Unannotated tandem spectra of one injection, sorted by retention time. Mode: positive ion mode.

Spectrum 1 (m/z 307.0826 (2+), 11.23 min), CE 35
x 130.088 ab 99
x 242.732 ab 37
x 269.746 ab 35
x 275.522 ab 42
x 276.128 ab 7
x 298.663 ab 91
x 355.057 ab 100
x 356.183 ab 9
x 380.979 ab 7
x 409.151 ab 12
x 484.064 ab 63
x 485.149 ab 10
x 538.110 ab 16

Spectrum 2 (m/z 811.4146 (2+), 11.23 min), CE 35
x 666.194 ab 11
x 680.133 ab 50
x 680.956 ab 9
x 722.701 ab 11
x 736.637 ab 100
x 737.454 ab 23
x 788.173 ab 18
x 789.088 ab 8
x 793.683 ab 8
x 801.939 ab 6
x 1065.467 ab 7
x 1164.535 ab 12
x 1165.552 ab 14
x 1221.664 ab 6

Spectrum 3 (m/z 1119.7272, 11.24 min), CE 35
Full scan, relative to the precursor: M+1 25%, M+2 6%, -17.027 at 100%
x 484.221 ab 37
x 610.556 ab 38
x 877.379 ab 35
x 962.522 ab 100
x 987.380 ab 63
x 1008.575 ab 98

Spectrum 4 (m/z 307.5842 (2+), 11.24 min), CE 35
x 130.093 ab 100
x 242.836 ab 25
x 244.021 ab 7
x 269.795 ab 30
x 275.733 ab 58
x 280.000 ab 8
x 298.727 ab 77
x 299.640 ab 11
x 355.112 ab 95
x 356.183 ab 10
x 409.174 ab 9
x 484.158 ab 58
x 485.192 ab 14
x 538.203 ab 16

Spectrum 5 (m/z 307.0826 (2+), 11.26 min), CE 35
x 130.085 ab 100
x 242.750 ab 46
x 269.575 ab 44
x 270.200 ab 8
x 275.602 ab 49
x 298.531 ab 92
x 299.148 ab 15
x 355.015 ab 100
x 356.159 ab 7
x 381.143 ab 8
x 409.056 ab 12
x 484.072 ab 68
x 484.985 ab 11
x 538.102 ab 17

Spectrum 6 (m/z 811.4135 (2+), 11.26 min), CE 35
x 665.832 ab 6
x 666.590 ab 11
x 680.119 ab 40
x 681.016 ab 10
x 722.694 ab 13
x 736.656 ab 100
x 737.551 ab 16
x 788.251 ab 14
x 793.224 ab 5
x 793.953 ab 7
x 1065.481 ab 6
x 1164.544 ab 15
x 1165.538 ab 9
x 1221.550 ab 5

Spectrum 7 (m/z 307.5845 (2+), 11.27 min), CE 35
x 130.101 ab 100
x 179.154 ab 7
x 242.698 ab 28
x 269.781 ab 38
x 275.715 ab 57
x 298.671 ab 82
x 355.080 ab 90
x 356.076 ab 13
x 357.202 ab 7
x 381.109 ab 8
x 409.141 ab 12
x 484.132 ab 62
x 485.144 ab 12
x 538.083 ab 12

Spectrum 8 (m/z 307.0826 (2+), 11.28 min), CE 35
x 130.097 ab 94
x 242.654 ab 34
x 269.608 ab 32
x 270.253 ab 5
x 275.679 ab 57
x 298.592 ab 100
x 355.042 ab 89
x 356.187 ab 9
x 380.978 ab 5
x 409.077 ab 11
x 484.060 ab 61
x 485.167 ab 6
x 538.195 ab 12

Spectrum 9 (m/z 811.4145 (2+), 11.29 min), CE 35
x 666.091 ab 15
x 680.084 ab 77
x 680.998 ab 13
x 722.617 ab 21
x 736.341 ab 64
x 737.021 ab 100
x 787.980 ab 13
x 788.641 ab 15
x 793.244 ab 10
x 801.748 ab 8
x 1065.500 ab 10
x 1164.494 ab 22
x 1165.578 ab 19
x 1221.643 ab 11

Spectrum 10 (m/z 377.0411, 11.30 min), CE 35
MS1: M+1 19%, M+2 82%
x 308.122 ab 37
x 309.037 ab 100

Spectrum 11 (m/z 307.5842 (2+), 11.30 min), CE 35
x 130.083 ab 100
x 131.074 ab 8
x 242.672 ab 28
x 243.986 ab 8
x 269.581 ab 35
x 275.661 ab 51
x 298.526 ab 77
x 299.362 ab 24
x 355.072 ab 94
x 356.067 ab 12
x 409.073 ab 11
x 484.082 ab 66
x 485.129 ab 12
x 538.180 ab 16

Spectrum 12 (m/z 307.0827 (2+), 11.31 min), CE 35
x 130.083 ab 92
x 242.724 ab 35
x 269.659 ab 35
x 275.723 ab 46
x 298.594 ab 83
x 299.221 ab 10
x 355.054 ab 100
x 356.133 ab 15
x 381.061 ab 7
x 409.135 ab 10
x 484.073 ab 59
x 485.204 ab 5
x 538.166 ab 17

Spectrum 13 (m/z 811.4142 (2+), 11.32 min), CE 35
x 665.898 ab 8
x 666.542 ab 7
x 680.157 ab 49
x 680.986 ab 11
x 723.002 ab 11
x 736.649 ab 100
x 737.519 ab 17
x 788.456 ab 18
x 793.109 ab 7
x 794.074 ab 6
x 1065.492 ab 7
x 1164.540 ab 11
x 1165.593 ab 16
x 1221.701 ab 7

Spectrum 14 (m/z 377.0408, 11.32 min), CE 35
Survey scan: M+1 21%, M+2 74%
x 307.984 ab 31
x 308.989 ab 100

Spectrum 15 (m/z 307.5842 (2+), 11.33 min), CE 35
x 130.071 ab 93
x 242.700 ab 36
x 269.742 ab 41
x 275.565 ab 41
x 276.325 ab 16
x 280.113 ab 9
x 298.628 ab 100
x 355.070 ab 97
x 356.116 ab 13
x 357.179 ab 9
x 409.143 ab 11
x 484.025 ab 57
x 485.130 ab 9
x 538.163 ab 20

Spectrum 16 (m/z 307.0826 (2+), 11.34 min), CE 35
x 130.165 ab 92
x 242.617 ab 26
x 269.695 ab 48
x 275.580 ab 52
x 276.207 ab 5
x 298.553 ab 66
x 299.237 ab 12
x 355.104 ab 100
x 356.096 ab 10
x 381.054 ab 9
x 409.158 ab 13
x 484.071 ab 57
x 485.118 ab 7
x 538.214 ab 13

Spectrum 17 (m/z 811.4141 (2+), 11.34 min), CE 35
x 666.137 ab 11
x 680.067 ab 46
x 680.984 ab 8
x 722.379 ab 6
x 723.061 ab 7
x 736.601 ab 100
x 737.460 ab 15
x 787.885 ab 12
x 788.580 ab 11
x 793.163 ab 7
x 1065.533 ab 5
x 1164.583 ab 15
x 1165.569 ab 12
x 1221.644 ab 6

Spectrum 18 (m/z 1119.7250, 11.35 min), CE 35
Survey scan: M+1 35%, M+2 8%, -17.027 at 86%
x 609.035 ab 100
x 1091.560 ab 51

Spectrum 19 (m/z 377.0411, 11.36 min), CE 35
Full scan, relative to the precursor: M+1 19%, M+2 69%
x 308.003 ab 32
x 308.980 ab 100

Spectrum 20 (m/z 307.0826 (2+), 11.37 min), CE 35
x 130.073 ab 91
x 131.107 ab 4
x 242.675 ab 37
x 269.748 ab 34
x 275.567 ab 45
x 276.198 ab 8
x 298.714 ab 91
x 355.090 ab 100
x 356.087 ab 10
x 409.156 ab 10
x 484.082 ab 58
x 485.164 ab 6
x 538.124 ab 16

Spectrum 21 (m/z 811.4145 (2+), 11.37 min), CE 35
x 666.226 ab 15
x 679.809 ab 24
x 680.437 ab 49
x 722.659 ab 18
x 736.306 ab 48
x 737.018 ab 100
x 788.163 ab 25
x 789.074 ab 10
x 793.189 ab 9
x 794.149 ab 8
x 1164.575 ab 16
x 1165.580 ab 17
x 1221.649 ab 7
x 1222.639 ab 8

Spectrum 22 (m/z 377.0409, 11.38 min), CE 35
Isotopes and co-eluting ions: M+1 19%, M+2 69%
x 307.975 ab 29
x 308.967 ab 100

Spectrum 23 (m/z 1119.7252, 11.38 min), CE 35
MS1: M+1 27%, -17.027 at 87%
x 697.271 ab 100
x 877.498 ab 63

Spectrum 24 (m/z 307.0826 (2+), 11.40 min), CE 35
x 130.099 ab 100
x 131.127 ab 6
x 242.687 ab 34
x 269.750 ab 37
x 275.580 ab 54
x 276.187 ab 7
x 298.599 ab 95
x 355.109 ab 98
x 356.172 ab 11
x 381.102 ab 6
x 409.152 ab 15
x 484.119 ab 61
x 485.220 ab 6
x 538.071 ab 17

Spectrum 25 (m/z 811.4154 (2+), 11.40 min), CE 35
x 666.044 ab 12
x 679.861 ab 20
x 680.468 ab 40
x 722.771 ab 13
x 736.320 ab 34
x 736.993 ab 100
x 788.523 ab 18
x 793.303 ab 8
x 794.102 ab 7
x 1065.515 ab 7
x 1066.512 ab 7
x 1164.547 ab 16
x 1165.551 ab 16
x 1222.539 ab 7

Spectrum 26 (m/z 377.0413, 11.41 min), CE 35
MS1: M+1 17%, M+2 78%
x 307.964 ab 28
x 308.953 ab 100

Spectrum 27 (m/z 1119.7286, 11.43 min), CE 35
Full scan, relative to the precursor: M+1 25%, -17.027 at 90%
x 681.090 ab 100

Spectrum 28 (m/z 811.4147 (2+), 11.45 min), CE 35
x 666.128 ab 13
x 679.822 ab 23
x 680.495 ab 29
x 722.661 ab 11
x 727.683 ab 5
x 736.676 ab 100
x 737.509 ab 16
x 788.252 ab 17
x 793.467 ab 12
x 1065.511 ab 6
x 1164.510 ab 13
x 1165.646 ab 13
x 1221.584 ab 7
x 1222.592 ab 5

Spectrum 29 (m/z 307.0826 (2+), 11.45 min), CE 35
x 130.090 ab 92
x 242.703 ab 26
x 269.712 ab 39
x 275.809 ab 57
x 298.640 ab 100
x 355.085 ab 89
x 356.082 ab 8
x 381.059 ab 6
x 409.149 ab 18
x 484.115 ab 59
x 485.233 ab 8
x 538.114 ab 13

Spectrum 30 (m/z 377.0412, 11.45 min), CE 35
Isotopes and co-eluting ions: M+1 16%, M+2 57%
x 307.988 ab 33
x 308.942 ab 100

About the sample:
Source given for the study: Brassica oleracea var. capitata
Mass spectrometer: LTQ-FT (Thermo Fisher Scientific)
This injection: cultivar: Kinkei201gou; tissue: leaf; organism: Brassica oleracea var. capitata
Data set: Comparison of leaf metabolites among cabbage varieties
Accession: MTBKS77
